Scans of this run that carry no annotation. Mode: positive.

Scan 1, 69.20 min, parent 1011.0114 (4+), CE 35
979.492 100
964.512 81
1227.250 79
1521.539 74
1088.080 55
978.810 48
1176.719 48
568.841 42
689.883 42
641.295 42

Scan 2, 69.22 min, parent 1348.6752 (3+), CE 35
1633.615 100
1490.834 68
1383.897 62
1383.150 46
1624.969 28
1490.166 24
1139.444 21
1634.473 20
1246.934 19
1698.723 19

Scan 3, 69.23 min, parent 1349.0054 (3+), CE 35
1633.826 100
1383.479 60
1490.922 58
1433.873 53
1490.204 49
1277.566 29
1384.245 23
1624.831 19
777.580 18
1491.829 15

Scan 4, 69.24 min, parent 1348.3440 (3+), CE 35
1633.169 100
1383.210 88
1624.861 60
1091.630 59
1083.345 46
1634.044 44
1494.656 38
1589.104 30
1212.927 25
771.705 24

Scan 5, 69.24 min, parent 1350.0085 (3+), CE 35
1492.140 100
1635.365 72
1709.879 71
1084.675 68
1634.664 63
1228.077 60
1112.435 56
1328.780 55
1045.427 45
1800.443 45

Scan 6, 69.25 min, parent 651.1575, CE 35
271.062 100
519.143 61
565.177 5
433.183 5
475.158 4

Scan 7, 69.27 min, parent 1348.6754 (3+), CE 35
1490.218 100
1633.838 58
1382.947 49
1632.659 47
1384.029 37
1433.345 29
1624.993 24
1045.198 24
1177.670 19
1139.034 19

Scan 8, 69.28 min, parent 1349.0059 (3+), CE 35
1490.427 100
1633.936 77
1383.999 53
1433.673 46
1633.139 37
1491.249 28
1383.185 28
1044.968 22
1091.406 20
1138.745 15

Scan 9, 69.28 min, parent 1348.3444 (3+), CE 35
1489.565 100
1632.744 54
1432.685 48
1382.387 39
1383.151 37
1490.462 32
1433.599 20
1384.433 20
1626.335 18
1633.419 18

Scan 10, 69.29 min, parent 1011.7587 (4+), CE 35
1138.207 100
1226.609 91
1177.401 75
1176.414 68
1141.818 64
1227.749 59
1088.498 42
1083.087 35
1089.387 31
1090.994 27

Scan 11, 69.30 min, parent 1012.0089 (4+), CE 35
1177.365 100
1091.295 81
1226.842 77
1089.238 63
1178.275 50
1138.669 42
922.324 35
1141.139 32
931.170 29
1197.801 28

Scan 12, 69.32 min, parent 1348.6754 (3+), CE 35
1490.420 100
1633.414 74
1383.555 40
1432.850 34
1382.678 23
1433.819 21
1489.454 20
1277.528 14
1045.257 13
777.196 12

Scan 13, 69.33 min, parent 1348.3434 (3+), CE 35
1632.919 100
1489.539 73
1382.933 51
1432.658 47
1490.473 42
1433.707 35
1277.219 22
1382.122 16
1176.238 15
1589.115 13

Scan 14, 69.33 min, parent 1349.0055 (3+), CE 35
1633.592 100
1490.841 94
1490.156 62
1383.290 42
1433.149 28
1384.044 27
1433.806 22
776.976 21
1045.377 19
1177.325 15

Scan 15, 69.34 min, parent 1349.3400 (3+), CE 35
1490.610 100
1634.208 80
1383.603 54
1491.484 41
1433.520 30
1633.228 27
1045.267 23
1384.360 19
1434.319 17
1277.504 15

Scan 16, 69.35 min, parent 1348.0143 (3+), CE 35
1382.594 100
1633.024 88
1489.379 70
1432.910 62
1277.427 48
1490.039 45
1044.760 40
959.682 40
575.348 31
1490.794 29

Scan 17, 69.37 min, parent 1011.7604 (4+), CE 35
1176.974 100
1089.347 89
1091.483 86
1092.251 64
1090.582 56
922.589 54
956.317 49
1227.865 41
1138.541 41
930.228 29

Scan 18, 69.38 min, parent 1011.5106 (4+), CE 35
1176.746 100
1091.241 78
884.160 57
785.537 43
922.501 43
1226.940 40
1141.321 36
1384.892 35
684.459 29
983.778 29

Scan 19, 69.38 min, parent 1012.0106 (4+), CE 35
1177.380 100
1226.956 60
1091.355 49
1090.417 47
1141.386 28
1089.324 22
1178.226 21
1227.719 21
1383.586 20
1198.698 13

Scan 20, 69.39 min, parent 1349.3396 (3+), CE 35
1490.604 100
1634.075 86
1491.446 79
1383.713 51
1433.847 49
1045.275 27
777.120 23
1384.414 22
1277.441 21
1383.087 21

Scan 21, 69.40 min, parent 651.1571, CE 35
271.078 100
519.147 65
618.214 7
565.175 5
433.071 5
632.297 5
633.276 4
475.217 3
526.175 3

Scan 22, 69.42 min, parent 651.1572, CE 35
271.089 100
519.152 65
618.270 10
433.183 6
565.187 5
632.266 5
526.292 4

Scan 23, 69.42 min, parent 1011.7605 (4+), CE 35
1177.039 100
922.753 64
1140.978 60
1089.492 49
1091.307 45
1383.028 42
1138.630 41
994.156 40
1260.600 39
1177.989 35

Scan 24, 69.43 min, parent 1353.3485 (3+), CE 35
1490.162 100
1383.280 63
1433.232 44
1633.451 38
1490.995 29
791.260 17
1634.332 17
1059.367 16
1632.733 15
1191.312 14

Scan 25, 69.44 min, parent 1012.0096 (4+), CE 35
1226.931 100
1139.018 75
1383.795 68
1089.380 53
1177.392 47
1141.623 44
1092.007 37
1091.108 26
931.346 17
958.394 15

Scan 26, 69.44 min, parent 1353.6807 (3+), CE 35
1490.528 100
1633.484 86
1383.495 62
1433.526 51
1491.216 35
791.129 25
1634.341 24
1059.187 21
1291.560 15
1489.798 12

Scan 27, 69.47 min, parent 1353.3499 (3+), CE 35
1490.100 100
1632.943 53
1433.629 42
1383.157 39
1633.680 39
1491.067 36
1432.810 22
1059.361 16
1291.192 14
1489.168 11

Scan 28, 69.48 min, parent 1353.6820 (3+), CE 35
1490.975 100
1490.152 77
1383.216 74
1633.226 64
1433.766 42
1633.892 42
1433.096 33
1384.037 23
1059.327 23
1291.340 21

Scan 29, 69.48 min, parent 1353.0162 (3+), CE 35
1489.922 100
1633.017 45
1382.815 43
1432.670 43
1059.084 36
1433.735 32
1489.250 28
1490.714 14
643.288 13
1764.719 12

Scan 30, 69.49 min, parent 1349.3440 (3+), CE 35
1490.943 100
1634.009 58
1384.014 38
1433.731 34
1045.374 20
1383.273 17
1277.495 16
1434.402 14
1490.230 13
1635.029 9

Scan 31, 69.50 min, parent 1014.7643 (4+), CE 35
1227.008 100
1091.709 85
1177.330 65
1141.830 58
929.379 58
1198.211 55
1382.883 50
1178.076 45
997.053 41
1255.926 34

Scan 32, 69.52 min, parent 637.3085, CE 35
507.311 100
359.225 82
315.107 28
385.317 22
425.277 21
403.261 21
453.321 16
489.414 15
561.457 12
297.073 11

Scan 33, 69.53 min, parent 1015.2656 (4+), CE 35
1177.331 100
922.679 84
901.013 41
971.096 36
1418.901 36
973.066 35
1268.384 35
929.107 31
1091.286 31
1107.211 28

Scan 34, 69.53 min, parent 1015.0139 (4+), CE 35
993.148 100
955.818 89
851.961 85
1088.784 82
1227.271 82
971.193 67
1489.720 64
929.529 64
793.217 61
1274.557 58

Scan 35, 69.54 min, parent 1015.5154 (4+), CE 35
1091.010 100
1141.253 97
1177.844 88
1091.896 81
793.646 63
1089.677 56
929.192 50
1226.674 49
1385.884 48
1139.033 41

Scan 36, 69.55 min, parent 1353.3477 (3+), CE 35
1383.203 100
1489.986 83
1633.191 81
1433.416 40
1490.736 31
1633.925 29
1491.661 16
1138.693 15
1291.069 15
1059.365 11

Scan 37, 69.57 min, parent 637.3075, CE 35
507.271 100
359.256 81
403.299 24
315.171 22
425.307 19
489.353 18
561.326 13
385.322 11
619.405 10
209.087 8

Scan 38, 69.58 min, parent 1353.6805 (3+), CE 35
1490.491 100
1633.597 65
1433.689 29
1383.232 25
1384.142 17
1059.147 16
791.357 12
1491.315 9
1291.410 9
1765.955 9

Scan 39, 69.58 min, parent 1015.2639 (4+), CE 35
1091.366 100
879.073 49
1220.835 44
1227.006 35
1141.100 29
999.572 29
971.315 28
804.891 26
1004.041 25
821.604 24

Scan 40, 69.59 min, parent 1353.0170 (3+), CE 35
1490.065 100
1382.731 58
1633.040 52
1489.215 41
1432.767 39
1058.168 26
790.154 21
1495.269 16
1191.386 16
1434.279 12

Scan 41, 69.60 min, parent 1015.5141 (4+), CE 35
1091.508 100
1090.051 76
938.456 58
1383.138 50
1226.892 46
1089.141 36
859.895 35
792.634 34
1214.841 25
1227.894 25

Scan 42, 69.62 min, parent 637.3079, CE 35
507.289 100
359.250 84
315.152 25
403.264 23
425.353 19
385.259 16
489.387 16
561.438 14
619.467 13
209.099 10

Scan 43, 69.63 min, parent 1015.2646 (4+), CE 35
879.102 100
1141.393 72
1177.222 43
835.163 41
1456.180 33
880.481 32
1402.465 27
958.270 26
1090.590 25
925.351 24

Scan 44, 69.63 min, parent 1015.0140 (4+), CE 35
929.206 100
879.924 86
873.579 68
1106.784 56
643.224 54
1191.595 50
860.074 47
671.992 47
1090.810 41
1384.456 38

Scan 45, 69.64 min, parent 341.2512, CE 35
323.282 100
135.082 4
305.180 3

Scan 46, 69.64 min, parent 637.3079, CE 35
508.368 100
507.286 83
359.222 69
360.190 65
425.278 44
404.267 21
620.520 18
562.322 17
489.255 16
315.145 14

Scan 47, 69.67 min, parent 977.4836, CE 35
815.298 100
685.360 30
667.550 14
847.524 11
797.503 5
666.792 4
739.675 4

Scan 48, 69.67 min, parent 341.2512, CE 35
323.226 100
247.229 5
299.287 3
109.058 3

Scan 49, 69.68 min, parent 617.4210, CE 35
525.472 100
599.562 54
581.503 7
221.154 7
387.205 5
391.420 5
225.102 4
472.479 4
543.541 3
559.501 3

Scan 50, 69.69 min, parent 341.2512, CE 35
325.302 100

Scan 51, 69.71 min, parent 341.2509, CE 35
323.275 100
247.303 5
135.077 4
305.280 3
121.064 3
299.240 3

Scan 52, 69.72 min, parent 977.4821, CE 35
815.538 100
667.478 39
685.446 38
814.698 30
847.442 24
901.490 7
797.400 5
959.482 4
739.471 4

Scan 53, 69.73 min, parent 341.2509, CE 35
325.216 100
314.374 8

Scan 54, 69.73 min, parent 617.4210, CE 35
525.431 100
599.455 36
221.192 11
585.440 6
581.396 6
299.279 6
207.159 5
431.318 5
233.288 4
247.215 4

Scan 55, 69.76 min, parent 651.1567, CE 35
271.088 100
519.153 69
565.229 6
475.200 5
433.184 5

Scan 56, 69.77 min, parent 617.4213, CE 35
525.492 100
599.457 57
221.036 15
209.200 9
207.181 5
364.337 5
581.843 5
511.526 5
581.129 5
608.641 4

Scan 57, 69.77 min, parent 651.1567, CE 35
271.076 100
519.143 60
520.192 37
272.169 32
433.170 7
565.091 6
633.469 6
475.031 5
476.305 4
403.361 3

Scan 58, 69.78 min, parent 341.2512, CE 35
325.288 100
307.300 4

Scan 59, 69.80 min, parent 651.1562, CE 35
271.055 100
519.175 66
433.213 6
565.271 5
475.208 3

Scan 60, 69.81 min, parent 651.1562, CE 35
271.077 100
519.154 60
272.128 39
520.259 38
565.050 4
566.208 4
633.448 4

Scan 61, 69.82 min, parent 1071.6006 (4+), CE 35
908.527 100
1234.798 70
1292.397 38
1321.224 28
1259.381 27
409.379 27
844.705 17
1504.810 11
670.654 11
843.324 11

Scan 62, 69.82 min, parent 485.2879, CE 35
467.305 100
449.389 35
452.361 33
364.322 30
462.866 30
235.225 28
169.105 26
291.284 26
375.368 26
455.137 26

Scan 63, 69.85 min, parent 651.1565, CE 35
271.054 100
519.128 72
433.205 5
565.144 5
475.171 4

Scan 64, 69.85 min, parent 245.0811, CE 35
188.893 100
206.930 4

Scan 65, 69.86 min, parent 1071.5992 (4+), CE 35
1234.831 100
908.596 98
1259.651 54
843.003 29
899.736 24
844.465 23
1169.511 22
1292.367 21
1278.031 20
1216.000 20

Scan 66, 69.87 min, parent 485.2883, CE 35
467.292 100
395.350 56
439.426 54
476.056 50
357.169 43
414.359 34
425.311 34
367.855 32
429.073 31
421.178 27

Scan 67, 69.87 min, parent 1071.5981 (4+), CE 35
1235.076 100
1292.510 77
908.640 57
1259.526 24
1321.456 17
844.270 16
508.438 11
899.689 9
909.710 7
1300.533 7

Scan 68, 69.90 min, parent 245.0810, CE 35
188.961 100
207.082 4

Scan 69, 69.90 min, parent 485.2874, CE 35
467.142 100
449.455 27
428.752 24
476.911 23
436.462 23
272.106 19
336.226 18
287.062 18
215.210 16
456.945 14

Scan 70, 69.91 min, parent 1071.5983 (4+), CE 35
908.683 100
1234.700 84
1235.749 53
1292.496 44
1502.186 25
1321.526 21
1464.740 20
1002.769 17
508.441 16
844.420 16

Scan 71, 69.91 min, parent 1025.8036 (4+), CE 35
1118.185 100
1147.007 74
1203.772 61
1061.396 51
1204.754 39
1091.496 38
903.591 36
932.202 31
1278.463 31
846.642 31

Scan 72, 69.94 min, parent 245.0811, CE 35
188.961 100
206.990 4

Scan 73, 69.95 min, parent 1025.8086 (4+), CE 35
1118.298 100
1147.011 46
932.717 42
857.843 34
1109.092 34
990.234 32
1061.143 27
728.611 27
903.281 26
1226.564 24

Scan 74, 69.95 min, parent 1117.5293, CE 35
955.617 100
807.503 39
954.861 31
937.667 8
969.360 8
825.560 6
789.366 4
937.056 4
1041.405 4
824.919 3

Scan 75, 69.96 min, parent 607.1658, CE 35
271.128 100
475.229 80
589.469 8
588.440 6
547.353 4

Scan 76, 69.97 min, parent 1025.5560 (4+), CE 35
1147.823 100
1060.770 92
1118.500 90
757.049 68
1410.256 65
1001.979 64
882.140 64
846.460 62
593.865 58
991.562 58

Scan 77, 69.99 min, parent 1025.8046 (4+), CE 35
932.288 100
1147.138 90
1204.070 79
995.895 70
1204.822 53
1141.909 51
989.810 49
1118.667 45
908.258 45
941.269 42

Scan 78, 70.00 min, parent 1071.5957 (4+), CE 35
844.628 100
1235.046 92
1259.837 87
1321.443 67
1107.323 63
908.695 62
1001.398 38
711.205 37
1054.812 35
1764.586 28

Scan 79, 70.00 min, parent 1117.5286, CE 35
955.434 100
807.486 28
954.419 18
937.482 8
806.841 5
919.536 5
969.488 5
879.587 4
987.351 4

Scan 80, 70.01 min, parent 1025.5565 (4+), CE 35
1118.463 100
1061.074 66
907.885 54
1384.503 52
903.842 46
895.320 45
990.089 41
1175.449 38
1477.565 37
1052.852 34

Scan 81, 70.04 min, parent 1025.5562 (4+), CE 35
1092.296 100
995.717 96
958.049 71
1137.396 60
1117.825 53
990.943 52
1007.591 50
1421.805 50
1284.173 45
1175.149 45

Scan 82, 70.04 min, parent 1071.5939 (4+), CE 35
908.307 100
1102.698 88
1235.851 75
925.589 59
585.427 50
715.694 46
322.287 46
1960.856 46
1815.922 42
1504.737 42

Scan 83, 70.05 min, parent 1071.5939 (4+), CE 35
1234.928 100
1292.548 92
908.786 64
844.451 34
1259.445 32
1235.903 14
409.293 13
1321.516 13
1300.529 10
650.442 10

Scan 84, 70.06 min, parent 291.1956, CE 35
273.263 100
197.127 57
207.184 24
233.211 20
161.096 16
231.126 12
217.100 10
150.998 10
179.033 10
255.215 9

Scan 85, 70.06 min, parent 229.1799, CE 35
194.084 100
211.158 89
212.163 71
210.125 64
176.103 63
193.096 34
175.094 26
96.958 5
152.090 4
108.987 4

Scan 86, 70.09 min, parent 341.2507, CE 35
323.263 100
247.290 4
295.101 4
135.047 4

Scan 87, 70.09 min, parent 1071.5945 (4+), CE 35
1234.796 100
1235.550 97
908.516 86
909.355 50
1259.679 46
1292.311 37
1292.932 31
1687.776 21
1107.780 20
1364.874 20

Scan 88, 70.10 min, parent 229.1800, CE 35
194.104 100
211.149 99
212.170 76
210.159 56
176.166 53
193.087 37
175.185 28
109.011 5
94.963 4
152.090 4

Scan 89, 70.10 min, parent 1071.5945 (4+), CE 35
934.468 100
1292.375 72
908.566 60
1235.533 58
1053.621 53
579.532 50
1225.823 48
844.465 43
1330.504 40
631.679 35

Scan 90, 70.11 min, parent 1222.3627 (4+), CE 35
1491.152 100
1407.845 45
1036.015 21
1063.047 21
1090.100 19
1091.241 16
1441.990 12
1316.771 11
1140.245 11
1203.274 10

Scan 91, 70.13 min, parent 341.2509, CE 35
323.272 100
247.215 6
294.969 5
231.121 3

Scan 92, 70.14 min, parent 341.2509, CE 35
325.376 100
307.328 5

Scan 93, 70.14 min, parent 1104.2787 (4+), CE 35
1070.224 100
1327.921 76
941.502 72
1376.946 58
1117.595 48
1234.578 39
1426.317 33
793.582 31
1084.521 29
1409.959 24

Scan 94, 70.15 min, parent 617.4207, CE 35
525.373 100
599.343 52
221.155 11
604.469 11
581.430 8
391.456 7
331.385 6
364.409 5
501.191 4
571.793 3

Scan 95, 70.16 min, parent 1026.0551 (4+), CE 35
932.507 100
1119.049 83
1118.318 77
1204.333 51
1061.025 47
1004.882 41
904.238 41
989.780 34
1007.299 29
1147.594 29

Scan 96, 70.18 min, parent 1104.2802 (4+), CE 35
1070.185 100
1377.097 67
1156.053 40
1234.552 32
1033.059 29
1205.331 27
1426.405 27
1409.000 22
941.573 20
1117.815 13

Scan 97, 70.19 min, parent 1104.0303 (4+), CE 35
1069.923 100
1376.880 55
1155.278 35
1408.814 34
1234.295 26
941.484 24
1327.471 23
1117.695 18
1032.687 18
1033.613 17

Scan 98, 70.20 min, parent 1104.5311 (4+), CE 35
1070.195 100
1377.302 63
1117.758 36
1155.868 34
1033.192 31
1426.903 30
1328.233 30
1234.319 18
1235.029 17
1409.704 16

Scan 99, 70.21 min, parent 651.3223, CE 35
271.082 100
519.152 63
521.357 23
373.241 17
633.365 7
565.168 6
341.262 5
433.125 5
520.536 5
417.309 5

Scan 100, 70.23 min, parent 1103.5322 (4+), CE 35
1376.812 100
1069.860 94
1327.903 49
1204.631 33
1155.535 32
941.541 30
1426.168 26
1117.466 26
1070.846 20
1408.557 16

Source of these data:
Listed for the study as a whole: Petroselinum crispum, blank sample
Mass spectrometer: LTQ-FT (Thermo Fisher Scientific)
Sample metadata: organism: Petroselinum crispum; treatment: cultivation shelf grown, 15N labeled; cultivar: Paramount
Study: LC-MS analysis of parsley
Accession: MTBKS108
